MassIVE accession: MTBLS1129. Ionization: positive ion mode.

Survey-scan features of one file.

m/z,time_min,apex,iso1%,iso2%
280.098,8.51,8.3e3,-,-
167.992,8.51,5.9e3,-,-
132.054,8.51,3.5e3,-,-
453.165,8.51,3.2e3,-,-
406.265,8.51,6.1e3,-,-
471.332,8.51,4.7e3,-,-
190.107,8.51,3.6e3,-,-
185.114,8.52,6.9e3,-,-
236.070,8.52,6.5e3,-,-
628.513,8.52,4.9e3,40,-
638.605,8.52,4.0e3,46,-
584.488,8.52,8.8e3,30,-
427.304,8.52,7.2e3,-,-
512.428,8.52,7.1e3,38,-
585.488,8.52,3.1e3,-,-
473.361,8.53,1.5e4,24,-
540.462,8.53,1.0e4,29,8
744.578,8.53,4.4e3,-,-
271.158,8.53,3.4e3,-,-
450.289,8.54,6.8e3,-,-
261.130,8.57,9.8e3,-,-
149.023,8.59,1.4e4,-,-
429.241,8.59,8.7e3,24,13
121.028,8.59,5.1e3,-,-
167.033,8.59,4.2e3,-,-
230.138,8.59,3.6e3,-,-
354.283,8.61,5.4e3,34,-
248.055,8.64,4.6e3,-,-
425.214,8.65,1.1e4,18,-
301.075,8.65,4.3e3,-,-
158.153,8.65,3.2e3,-,-
220.023,8.66,6.3e3,-,-
830.564,8.66,3.8e3,47,-
459.302,8.67,9.2e3,33,-
504.361,8.67,6.0e3,35,-
481.282,8.67,4.1e3,38,-
550.628,8.68,8.1e3,40,10
236.073,8.69,5.7e3,-,-
235.043,8.69,3.2e3,-,-
744.571,8.70,3.6e3,-,-
248.059,8.71,3.9e3,-,-
149.082,8.71,5.3e3,-,-
230.144,8.74,3.2e3,-,-
321.314,8.75,9.3e3,31,-
229.139,8.77,8.9e3,-,-
109.075,8.77,6.5e3,-,-
230.141,8.77,3.6e3,-,-
162.103,8.80,4.7e3,-,-
235.043,8.80,3.1e3,-,-
166.105,8.82,8.2e3,-,-
236.073,8.82,4.5e3,-,-
312.325,8.84,1.4e4,23,-
236.070,8.84,3.9e3,-,-
441.297,8.86,9.1e3,32,-
419.315,8.87,4.8e3,31,-
220.026,8.89,5.7e3,-,-
248.055,8.90,4.3e3,-,-
229.142,8.93,8.1e3,-,-
312.327,9.00,1.2e4,20,-
280.097,9.00,9.0e3,-,-
393.213,9.00,8.6e3,-,-
310.311,9.00,7.9e3,-,-
167.994,9.00,6.3e3,-,-
318.929,9.00,4.3e3,-,-
185.113,9.01,5.4e3,-,-
229.139,9.03,7.9e3,-,-
220.026,9.03,5.7e3,-,-
383.205,9.04,3.6e3,-,-
455.312,9.06,3.1e3,37,-
190.957,9.07,3.7e3,-,-
220.023,9.08,5.5e3,-,-
444.331,9.13,3.6e3,-,-
220.026,9.14,5.7e3,-,-
270.279,9.14,3.2e3,-,-
236.073,9.15,4.0e3,-,-
229.139,9.19,7.5e3,-,-
139.987,9.19,5.9e3,-,-
270.279,9.20,3.4e3,-,-
783.573,9.20,3.3e3,-,-
761.585,9.21,5.6e3,-,-
102.091,9.21,3.6e3,-,-
229.142,9.24,7.6e3,-,-
758.567,9.26,9.5e3,42,-
220.026,9.29,5.5e3,-,-
188.957,9.31,3.6e3,-,-
780.549,9.32,5.3e3,-,-
236.073,9.32,3.7e3,-,-
248.059,9.35,3.2e3,17,-
236.070,9.39,3.5e3,-,-
220.026,9.41,5.2e3,-,-
236.073,9.44,4.0e3,12,-
429.374,9.46,5.0e3,-,-
229.142,9.47,7.4e3,-,-
332.331,9.50,1.3e4,-,-
338.343,9.50,1.2e4,-,-
312.328,9.50,1.1e4,-,-
393.213,9.50,1.0e4,-,-
316.929,9.50,6.5e3,-,-
140.999,9.50,6.2e3,-,-
122.097,9.50,3.6e3,-,-
382.314,9.50,3.5e3,-,-
359.238,9.51,5.7e3,-,-
163.098,9.51,3.9e3,-,-
166.105,9.52,7.8e3,-,-
786.597,9.52,5.0e3,44,-
236.070,9.52,4.7e3,19,-
808.580,9.52,4.0e3,-,-
229.139,9.53,8.6e3,-,-
220.023,9.53,5.7e3,-,-
444.336,9.53,3.3e3,35,-
236.073,9.53,5.0e3,-,-
235.043,9.61,3.1e3,-,-
220.026,9.63,6.1e3,-,-
229.139,9.64,8.4e3,-,-
137.107,9.66,4.4e3,-,-
236.073,9.66,4.5e3,-,-
248.055,9.67,3.5e3,-,-
620.439,9.67,4.0e3,-,-
139.097,9.67,3.4e3,-,-
808.572,9.68,3.6e3,-,-
236.070,9.71,4.6e3,-,-
444.330,9.75,3.2e3,-,-
625.395,9.80,3.1e3,-,-
236.070,9.82,5.0e3,-,-
164.120,9.82,3.4e3,-,-
229.142,9.84,8.3e3,-,-
248.059,9.84,3.6e3,-,-
761.589,9.84,3.2e3,-,-
220.026,9.89,5.6e3,-,-
248.055,9.89,3.3e3,-,-
416.364,9.90,7.8e3,-,-
247.167,9.93,3.1e3,-,-
808.576,9.95,3.3e3,-,-
359.235,9.95,4.7e3,-,-
236.070,9.96,5.3e3,-,-
137.107,9.96,4.9e3,-,-
229.139,9.98,8.8e3,-,-
332.333,10.00,1.8e4,-,-
338.344,10.00,1.5e4,-,-
312.326,10.00,1.2e4,-,-
316.933,10.00,8.3e3,-,-
382.317,10.00,6.0e3,-,-
140.998,10.00,5.9e3,-,-
270.049,10.00,4.0e3,-,-
236.073,10.01,5.7e3,16,-
783.565,10.01,3.9e3,-,-
444.331,10.01,3.4e3,-,-
190.108,10.02,3.2e3,-,-
245.099,10.04,3.1e3,-,-
620.435,10.04,4.6e3,-,-
532.385,10.05,7.6e3,-,-
808.581,10.05,4.0e3,-,-
229.142,10.07,1.1e4,-,-
229.139,10.11,9.7e3,-,-
406.263,10.11,3.3e3,-,-
361.234,10.15,5.5e3,-,-
229.142,10.16,1.0e4,-,-
248.055,10.18,3.7e3,-,-
236.073,10.19,6.0e3,16,-
780.546,10.19,3.1e3,-,-
429.373,10.21,1.7e4,-,-
430.379,10.21,1.3e4,25,-
357.137,10.24,3.9e3,-,-
217.104,10.25,1.3e4,-,-
123.091,10.25,1.4e4,-,-
248.059,10.25,3.3e3,-,-
236.070,10.27,5.8e3,-,-
229.139,10.28,8.8e3,-,-
248.059,10.41,3.2e3,-,-
229.139,10.44,9.9e3,-,-
248.055,10.45,3.4e3,19,-
236.073,10.45,6.1e3,-,-
164.118,10.49,3.7e3,-,-
152.118,10.49,3.4e3,-,-
284.295,10.50,1.7e4,-,-
338.343,10.50,1.1e4,-,-
141.000,10.50,1.0e4,-,-
280.098,10.50,9.2e3,-,-
393.211,10.50,8.9e3,-,-
310.313,10.50,8.0e3,-,-
316.933,10.50,7.6e3,-,-
167.992,10.50,5.5e3,-,-
111.092,10.51,1.6e4,8,-
138.102,10.51,9.7e3,-,-
150.102,10.51,7.2e3,-,-
230.138,10.51,4.5e3,-,-
218.148,10.51,3.4e3,-,-
124.202,10.53,1.1e4,-,-
97.076,10.53,8.8e3,-,-
136.023,10.55,4.5e3,-,-
437.194,10.57,8.9e3,27,-
279.092,10.57,9.0e3,-,-
185.114,10.57,8.9e3,-,-
301.076,10.57,6.8e3,20,-
218.151,10.57,6.2e3,-,-
488.357,10.57,4.5e3,-,-
190.105,10.57,3.3e3,-,-
243.941,10.57,3.1e3,-,-
149.931,10.58,1.5e4,-,-
326.876,10.58,8.3e3,-,-
243.944,10.58,3.6e3,-,-
359.239,10.58,1.6e4,-,-
121.966,10.58,1.4e4,-,-
229.142,10.58,1.3e4,-,-
879.738,10.58,1.2e4,52,29
425.213,10.58,8.5e3,-,-
447.902,10.58,6.5e3,-,-
254.141,10.58,6.1e3,-,-
177.114,10.58,4.9e3,-,-
100.112,10.58,4.6e3,-,-
337.105,10.58,4.3e3,-,-
853.723,10.58,4.1e3,-,-
62.931,10.58,3.9e3,-,-
217.104,10.59,1.6e4,-,-
148.087,10.59,1.3e4,-,-
713.443,10.59,1.3e4,32,-
189.113,10.59,7.9e3,-,-
207.125,10.59,5.9e3,-,-
191.129,10.59,5.1e3,-,-
204.123,10.59,5.0e3,-,-
175.098,10.59,4.1e3,-,-
163.098,10.59,1.1e4,-,-
213.113,10.59,5.3e3,-,-
352.895,10.59,4.2e3,-,-
912.520,10.60,1.8e4,-,-
791.560,10.60,1.7e4,-,-
309.088,10.60,1.5e4,-,-
432.168,10.60,1.5e4,-,-
749.513,10.60,9.2e3,-,-
738.526,10.60,7.9e3,-,-
741.531,10.60,7.6e3,-,-
829.534,10.60,4.6e3,-,-
404.785,10.60,1.8e4,53,-
257.939,10.60,1.7e4,-,-
842.523,10.60,1.5e4,-,-
328.897,10.60,1.5e4,-,-
818.580,10.60,1.5e4,-,-
364.262,10.60,1.4e4,-,-
773.061,10.60,1.2e4,-,-
362.884,10.60,1.2e4,-,-
216.950,10.60,1.2e4,-,-
786.070,10.60,1.2e4,-,-
772.056,10.60,1.1e4,-,-
896.544,10.60,1.1e4,-,-
729.583,10.60,1.0e4,-,-
766.051,10.60,9.9e3,-,-
822.638,10.60,9.9e3,-,-
856.573,10.60,8.5e3,-,-
492.346,10.60,7.7e3,-,-
361.272,10.60,7.5e3,-,-
820.602,10.60,7.2e3,-,-
445.825,10.60,6.2e3,-,-
868.514,10.60,5.1e3,-,-
520.340,10.60,4.6e3,-,-
425.311,10.61,1.9e4,-,-
424.777,10.61,1.9e4,-,-
776.553,10.61,1.8e4,49,-
494.813,10.61,1.7e4,-,-
386.761,10.61,1.7e4,-,-
242.913,10.61,1.6e4,-,-
605.551,10.61,1.6e4,30,-
793.558,10.61,1.5e4,-,-
143.981,10.61,1.5e4,-,-
390.769,10.61,1.5e4,-,-
797.622,10.61,1.4e4,-,-
343.193,10.61,1.3e4,-,-
806.084,10.61,1.3e4,78,-
717.585,10.61,1.3e4,-,-
730.584,10.61,1.3e4,-,-
476.312,10.61,1.3e4,-,-
331.845,10.61,1.3e4,-,-
426.798,10.61,1.3e4,-,-
383.757,10.61,1.3e4,-,-
490.812,10.61,1.2e4,-,-
700.532,10.61,1.2e4,62,-
575.505,10.61,1.1e4,49,-
461.806,10.61,1.1e4,-,-
380.270,10.61,1.0e4,-,-
336.221,10.61,9.7e3,-,-
410.763,10.61,9.5e3,-,-
381.743,10.61,8.9e3,57,-
223.990,10.61,8.7e3,-,-
423.772,10.61,8.3e3,-,-
736.586,10.61,8.0e3,-,-
475.219,10.61,7.3e3,-,-
858.583,10.61,6.8e3,-,-
691.567,10.61,6.0e3,-,-
145.981,10.61,5.7e3,-,-
382.751,10.61,5.2e3,-,-
611.536,10.61,4.5e3,-,-
227.945,10.61,4.5e3,-,-
502.295,10.61,1.5e4,-,-
743.589,10.61,1.4e4,-,-
299.889,10.61,1.2e4,-,-
339.290,10.61,1.2e4,-,-
601.519,10.61,9.8e3,42,-
481.231,10.61,9.4e3,-,-
421.773,10.61,8.5e3,-,-
473.235,10.61,7.9e3,-,-
463.261,10.61,7.7e3,-,-
625.516,10.61,6.8e3,-,-
378.208,10.61,6.7e3,-,-
599.497,10.61,6.3e3,-,-
561.524,10.61,6.2e3,-,-
246.861,10.61,5.9e3,-,-
471.720,10.61,5.7e3,-,-
925.507,10.61,5.1e3,-,-
316.912,10.61,4.9e3,-,-
523.213,10.61,3.7e3,-,-
627.533,10.62,1.8e4,41,-
347.817,10.62,1.6e4,-,-
167.986,10.62,9.4e3,-,-
335.164,10.62,8.5e3,-,-
629.548,10.62,6.2e3,-,-
327.201,10.62,6.0e3,-,-
173.928,10.62,5.8e3,-,-
409.771,10.62,4.6e3,-,-
124.957,10.62,1.8e4,-,-
258.887,10.62,1.6e4,-,-
420.766,10.62,6.6e3,-,-
135.991,10.62,5.4e3,-,-
480.723,10.62,5.1e3,-,-
94.966,10.62,3.3e3,-,-
432.276,10.62,3.3e3,-,-
303.885,10.63,9.7e3,-,-
197.914,10.63,8.5e3,-,-
108.961,10.63,6.7e3,-,-
117.959,10.63,5.9e3,-,-
969.423,10.63,4.8e3,-,-
204.887,10.63,3.9e3,-,-
132.902,10.63,3.6e3,-,-
115.964,10.63,1.7e4,-,-
133.928,10.63,1.4e4,-,-
126.971,10.63,1.3e4,-,-
238.943,10.63,9.2e3,-,-
213.889,10.63,5.3e3,-,-
266.939,10.63,4.9e3,-,-
184.985,10.63,4.8e3,-,-
296.860,10.63,4.2e3,-,-
279.859,10.63,4.1e3,-,-
118.066,10.64,1.4e4,-,-
114.966,10.64,1.2e4,-,-
91.505,10.64,1.2e4,-,-
276.899,10.64,1.1e4,-,-
99.513,10.64,9.6e3,-,-
259.895,10.64,8.2e3,-,-
127.967,10.64,8.0e3,-,-
201.975,10.64,5.7e3,-,-
245.914,10.64,5.3e3,-,-
277.860,10.64,5.3e3,-,-
280.887,10.64,4.8e3,-,-
100.510,10.64,4.7e3,-,-
293.857,10.64,4.2e3,-,-
190.107,10.64,3.6e3,-,-
127.458,10.64,3.5e3,-,-
248.168,10.64,3.3e3,-,-
184.002,10.64,1.6e4,-,-
68.994,10.64,1.4e4,-,-
278.891,10.64,1.1e4,-,-
165.112,10.64,9.3e3,-,-
272.936,10.64,7.9e3,-,-
156.985,10.64,7.9e3,-,-
149.083,10.64,7.4e3,-,-
90.009,10.64,5.3e3,-,-
294.864,10.64,4.5e3,-,-
186.956,10.65,1.0e4,-,-
136.463,10.65,5.6e3,-,-
229.142,10.65,3.6e3,-,-
234.999,10.65,3.4e3,-,-
69.995,10.65,3.4e3,-,-
98.513,10.66,1.2e4,-,-
149.956,10.66,7.3e3,-,-
256.951,10.66,4.8e3,-,-
167.549,10.66,4.5e3,-,-
61.008,10.67,1.1e4,-,-
275.892,10.67,1.6e4,-,-
276.895,10.67,1.0e4,-,-
189.962,10.68,4.8e3,-,-
56.967,10.68,4.8e3,-,-
262.919,10.68,4.1e3,-,-
82.015,10.69,7.3e3,-,-
392.815,10.70,1.2e4,15,-
297.874,10.70,8.7e3,-,-
156.041,10.70,7.3e3,-,-
237.907,10.70,6.1e3,-,-
325.871,10.70,4.4e3,-,-
89.941,10.70,4.4e3,-,-
123.040,10.70,1.7e4,-,-
176.972,10.70,8.0e3,-,-
244.946,10.70,5.3e3,-,-
73.533,10.70,5.0e3,-,-
257.979,10.70,4.6e3,-,-
226.955,10.70,3.6e3,-,-
209.943,10.70,3.3e3,-,-
237.910,10.71,6.4e3,-,-
372.870,10.71,3.7e3,-,-
272.933,10.71,7.8e3,-,-
315.880,10.71,3.3e3,-,-
236.939,10.72,1.0e4,-,-
151.035,10.72,8.7e3,14,-
